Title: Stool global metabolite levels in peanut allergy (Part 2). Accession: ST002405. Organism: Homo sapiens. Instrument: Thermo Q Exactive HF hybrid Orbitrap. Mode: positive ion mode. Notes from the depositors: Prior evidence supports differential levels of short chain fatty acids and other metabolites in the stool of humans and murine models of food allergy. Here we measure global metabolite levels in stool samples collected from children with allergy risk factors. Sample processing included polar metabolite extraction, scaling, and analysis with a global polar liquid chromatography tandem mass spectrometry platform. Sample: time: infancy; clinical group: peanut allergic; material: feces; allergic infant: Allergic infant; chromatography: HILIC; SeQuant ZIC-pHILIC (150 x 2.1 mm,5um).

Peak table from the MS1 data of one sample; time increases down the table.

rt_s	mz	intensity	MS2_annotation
524	241.155	2.3e6
524	267.109	2.1e6	C11H15N4O4+
524	174.113	1.2e6
526	127.051	2.9e7
526	258.182	1.2e7
526	324.129	5.2e6	C12H22NO9+
528	218.103	1.0e7
528	225.119	4.4e6
528	263.161	1.7e6	C11H23N2O5+
528	235.181	1.3e6	C14H23N2O+
528	449.231	1.2e6
529	176.092	4.9e6
531	177.087	1.7e7
531	212.095	1.5e7
531	160.097	3.6e6
531	188.092	3.4e6
533	152.057	6.2e6
534	198.124	5.9e6
534	189.124	3.2e6
535	104.071	1.2e7
535	342.140	4.8e6	C12H24NO10+
535	164.092	3.2e6
535	347.094	1.2e6
541	130.087	2.6e7
541	170.093	1.2e7
541	168.066	5.1e6
541	184.061	1.5e6
543	206.103	3.6e7
543	242.103	1.6e7
543	278.123	4.2e6	C11H20NO7+
547	100.076	6.5e6
548	146.081	3.6e8
548	118.087	1.9e8
548	124.100	1.9e7
550	72.082	1.0e7
550	146.049	1.7e6
550	146.113	1.3e6
552	246.109	1.2e8
553	133.061	5.9e7
553	115.051	1.6e7
553	155.043	7.1e6
553	90.056	3.4e6
553	161.081	3.4e6	C7H13O4+
553	164.074	2.6e6
555	143.071	3.3e6
557	211.071	3.4e7
557	116.048	1.3e6
558	279.100	2.5e6	gamma-Glutamylmethionine, C10H18N2O5S [M+H]+
558	507.235	1.6e6
558	148.097	1.4e6	C6H14NO3+
560	116.094	2.4e6
560	279.102	1.7e6	gamma-Glutamylmethionine, C10H18N2O5S [M+H]+
562	506.234	4.2e6
562	247.113	1.2e6
563	116.071	4.7e8
563	203.139	5.7e7
565	122.085	6.8e7
565	70.066	6.6e6
565	204.142	2.2e6
565	116.094	1.7e6
567	198.089	7.4e6	C6H17NO4P+
567	116.049	2.6e6
568	270.096	1.2e6
570	189.124	2.1e7
572	300.108	2.0e7	C13H18NO7+
572	241.155	1.8e7
572	176.129	1.2e6
573	170.093	4.7e6
573	192.087	3.8e6
573	158.093	2.9e6
573	305.133	1.3e6
575	182.082	1.3e7
575	182.093	4.9e6
575	192.109	4.9e6
577	288.192	4.8e7
577	160.097	1.4e7
578	104.071	3.3e6
578	314.083	1.2e6
580	124.040	3.6e6
580	272.113	3.0e6	C12H18NO6+
581	274.092	4.5e7
581	256.082	2.6e7
581	212.095	1.3e7
581	344.155	9.1e6	C12H26NO10+
581	174.077	1.5e6
581	254.103	1.3e6
581	314.086	1.3e6
583	342.140	4.0e6
585	229.155	2.5e7
585	169.036	1.9e6
586	134.081	2.9e7
586	204.087	2.5e7
586	222.097	1.4e7
586	186.077	1.6e6
591	199.083	4.2e6
592	146.086	5.9e6
592	290.124	1.1e6
594	162.113	2.2e8	C7H16NO3+
595	146.086	7.3e6
595	146.150	6.7e6
597	146.118	1.7e9
597	147.115	3.9e6
597	176.092	1.9e6
599	160.133	5.1e7
599	146.149	7.7e6
599	146.088	1.2e6
600	146.150	8.7e6
600	220.081	2.1e6	C8H14NO6+
600	162.076	1.8e6
600	146.054	1.1e6
602	220.082	2.3e6	C8H14NO6+
602	87.045	1.9e6
602	349.112	1.1e6
603	146.149	7.8e6
603	166.053	7.6e6
605	175.108	3.9e7
605	190.108	4.4e6
605	174.076	2.1e6
605	308.133	1.2e6
607	275.123	1.9e6	C11H19N2O6+
607	275.125	1.8e6	C11H19N2O6+
607	144.102	1.8e6
609	252.107	1.8e6	C9H18NO7+
609	146.083	1.6e6
610	192.087	5.1e6
612	282.118	8.4e6	C10H20NO8+
612	303.155	4.3e6	C13H23N2O6+
613	104.071	1.8e7
615	204.087	3.6e7
616	212.095	1.2e7
616	344.156	2.7e6	C12H26NO10+
616	130.050	1.5e6
618	203.139	1.9e7
618	150.076	1.2e6
619	258.098	6.8e7	C11H16NO6+
619	256.082	1.5e7
619	168.077	8.2e6
619	140.034	4.6e6
619	302.088	1.6e6	C12H16NO8+
624	205.069	9.7e6
624	189.124	6.0e6	C8H17N2O3+
624	251.124	3.2e6
624	318.129	1.4e6	C12H20N3O7+
625	183.087	8.0e6
625	287.124	1.7e6	C12H19N2O6+
627	310.113	1.0e7	C11H20NO9+
627	318.131	1.4e6	C12H20N3O7+
627	200.113	1.2e6
630	258.109	8.0e6
630	287.123	1.6e6	C12H19N2O6+
631	90.056	1.3e8
631	91.059	5.0e6
634	351.159	1.6e7
634	346.197	7.1e6	C15H28N3O6+
637	176.092	1.2e7
638	104.071	2.5e7
638	206.103	2.6e6	C8H16NO5+
644	205.119	1.3e6
645	252.108	1.1e7
645	272.124	3.6e6	C11H18N3O5+
645	407.167	2.8e6
645	234.098	2.5e6	C9H16NO6+
645	162.113	2.3e6
645	235.181	1.8e6	C14H23N2O+
647	203.139	2.8e7	C9H19N2O3+
648	250.129	6.1e6
648	180.087	1.8e6
648	286.140	1.6e6	C12H20N3O5+
650	203.053	1.6e6
655	120.066	4.6e7
655	125.076	7.5e6
655	102.056	3.1e6
655	198.098	2.3e6
657	110.072	4.1e6
659	156.077	7.6e7
659	132.066	3.2e7
659	165.088	1.9e7
659	288.108	1.2e7
659	220.082	1.5e6
660	226.071	1.4e6	C10H12NO5+
662	191.078	2.3e7
662	174.051	5.8e6
662	131.045	5.7e6
662	213.060	2.5e6
664	258.110	1.4e8
664	164.092	2.2e7
664	132.049	1.3e6
664	264.195	1.2e6
666	132.077	2.6e8
668	264.197	2.2e6
670	264.119	6.1e8
670	146.081	8.5e7
670	133.074	1.4e6
670	132.104	1.2e6
672	90.056	1.1e8
672	230.096	1.5e6
674	94.063	2.3e6
676	129.066	5.3e7
676	83.061	1.4e6
676	432.169	1.2e6
677	217.130	5.4e6
677	190.119	4.9e6
677	230.096	2.4e6
682	244.202	7.6e6	C12H26N3O2+
682	268.102	1.6e6	C9H18NO8+
683	190.071	6.5e7
685	212.053	3.0e6
685	172.061	2.5e6
686	266.123	3.8e7
686	126.022	1.9e6
688	120.066	1.3e7
688	367.120	2.1e6
688	245.077	1.3e6
688	132.102	1.3e6
689	146.118	5.4e7
689	116.071	6.3e6
689	162.113	3.8e6
691	147.077	7.6e7
693	189.124	7.8e7
693	225.124	6.1e6	C11H17N2O3+
693	146.093	3.2e6
693	203.053	1.9e6
694	198.097	5.2e6
695	252.108	4.0e6
697	342.139	1.8e7	C12H24NO10+
699	175.072	4.0e7
701	258.145	3.0e6	C11H20N3O4+
701	161.092	2.1e6
703	148.061	3.4e8
703	175.108	3.1e7
703	130.050	2.5e7
703	84.045	9.8e6
703	102.055	5.8e6
703	154.074	2.1e6
703	288.120	1.2e6
705	90.056	3.9e7
705	264.196	1.8e6
706	264.119	5.3e8
706	148.028	1.5e6
706	288.118	1.2e6
708	176.103	3.2e6
708	118.063	1.9e6
709	434.189	7.0e6
709	176.056	2.8e6
709	264.198	1.4e6
709	264.043	1.2e6
711	118.110	3.5e6
711	118.063	2.0e6
713	104.071	9.2e7
713	87.045	9.7e6
713	86.061	8.8e6
714	118.110	3.4e6
714	435.190	1.3e6
716	118.087	8.8e8
716	101.060	9.7e7
718	100.076	6.7e7
718	118.109	3.4e6
719	118.110	4.7e6
719	119.084	2.1e6
722	134.045	2.1e7
722	118.064	4.2e6
725	266.123	1.8e8
725	187.181	1.6e7	C10H23N2O+
725	248.113	2.9e6	C10H18NO6+
725	310.112	1.5e6
727	230.186	1.8e8
727	76.040	4.1e6
728	216.064	1.9e6
730	106.050	7.8e6
732	118.062	7.9e6
732	146.118	1.4e6
732	146.082	1.2e6
733	280.138	1.4e6	C11H22NO7+
734	134.081	1.9e7
734	176.056	1.6e6
736	164.092	3.0e6	C6H14NO4+
737	120.066	1.5e6	C4H10NO3+
739	176.103	1.5e8
739	221.165	8.8e7	C13H21N2O+
739	198.085	2.6e6	Citrulline, C6H13N3O3 [M+Na]+
740	159.077	2.4e7
740	113.071	1.5e6
742	146.118	1.8e6
742	275.136	1.4e6	C10H19N4O5+
745	160.097	7.3e6
749	80.050	4.7e6
749	176.067	1.7e6
750	173.165	5.2e7
750	168.029	2.6e6
752	148.072	7.3e6
752	192.033	2.0e6
755	233.114	4.6e6
756	146.118	1.0e7
756	264.119	7.9e6
756	175.072	4.7e6
756	116.071	1.8e6
756	146.082	1.8e6
757	161.092	4.1e6
762	207.149	7.0e7	C12H19N2O+
763	146.118	1.6e6
763	264.120	1.2e6
766	162.076	8.3e7
766	180.087	5.2e7
766	172.072	2.9e6
767	92.071	4.4e6
767	144.066	3.8e6	C6H10NO3+
767	286.151	1.2e6	C11H20N5O4+
767	190.123	1.1e6
769	272.135	4.3e6	C10H18N5O4+
781	247.165	5.3e6	C11H23N2O4+
781	210.098	3.2e6
788	192.087	3.2e6
790	212.095	1.0e7	C7H18NO4S+
790	218.150	5.1e6	C9H20N3O3+
790	235.181	2.8e6
796	329.098	2.9e6	C13H17N2O8+
801	511.164	3.7e6
801	161.129	3.0e6	C7H17N2O2+
811	204.051	2.6e6
811	122.097	1.2e6	C8H12N+
812	237.160	2.1e6
813	308.098	2.1e6	C11H18NO9+
822	159.112	2.3e6
822	237.160	1.2e6
823	159.186	3.1e6
825	246.181	7.3e7	C11H24N3O3+
827	159.113	3.1e6
828	159.185	2.6e6
828	317.292	1.1e6	C16H37N4O2+
830	86.097	8.8e6
830	317.290	1.2e6	C16H37N4O2+
831	142.123	1.4e7
833	159.149	6.7e8
834	160.147	3.5e6
835	159.113	3.1e6
836	159.185	2.6e6
847	159.186	1.3e6
848	132.139	1.2e6
849	471.219	6.8e6	C18H35N2O12+
849	337.171	1.9e6	C12H25N4O7+
855	212.095	7.5e6
855	136.097	3.1e6
855	235.181	1.8e6	C14H23N2O+
856	114.092	1.2e6
858	223.144	5.4e6	C12H19N2O2+
859	145.102	1.4e6
862	309.166	2.0e6	C12H25N2O7+
864	309.164	1.6e6	C12H25N2O7+
868	238.038	3.2e6
868	145.165	2.7e6
869	145.101	1.5e6
871	128.107	5.4e7
873	212.139	1.2e8
874	195.113	4.7e6	C10H15N2O2+
875	145.102	3.1e6
875	72.082	1.6e6
876	223.145	1.5e6	C12H19N2O2+
878	226.155	1.1e8
878	145.101	1.4e6
887	145.103	2.7e6
892	145.165	5.1e6
894	145.101	3.4e6
898	145.102	5.4e6
898	145.166	4.3e6
899	147.138	2.4e6
899	144.719	1.2e6
900	145.101	3.6e6
903	86.097	2.0e7
903	289.259	2.2e6
904	145.134	1.2e9
904	146.131	7.5e6
905	289.260	3.2e6
908	145.165	5.3e6
912	145.166	4.2e6
915	145.103	2.7e6
919	76.076	8.4e6
921	212.139	3.4e6
921	145.102	3.0e6
921	188.618	1.7e6
922	188.116	1.8e7
922	212.095	1.8e6
922	260.198	1.5e6	C12H26N3O3+
922	260.196	1.3e6	C12H26N3O3+
923	375.222	2.9e6	C16H31N4O6+
925	375.224	2.5e6	C16H31N4O6+
925	212.095	2.1e6
926	100.076	3.5e6
928	92.071	1.5e7
929	212.140	1.4e6
931	117.103	8.4e6
931	131.092	2.7e6
931	131.145	1.8e6
936	131.145	4.6e6
939	131.091	4.9e6
939	104.088	1.2e6
940	72.082	4.1e6
940	104.126	1.3e6
942	131.091	5.3e6
942	104.088	1.4e6
944	131.118	1.2e9
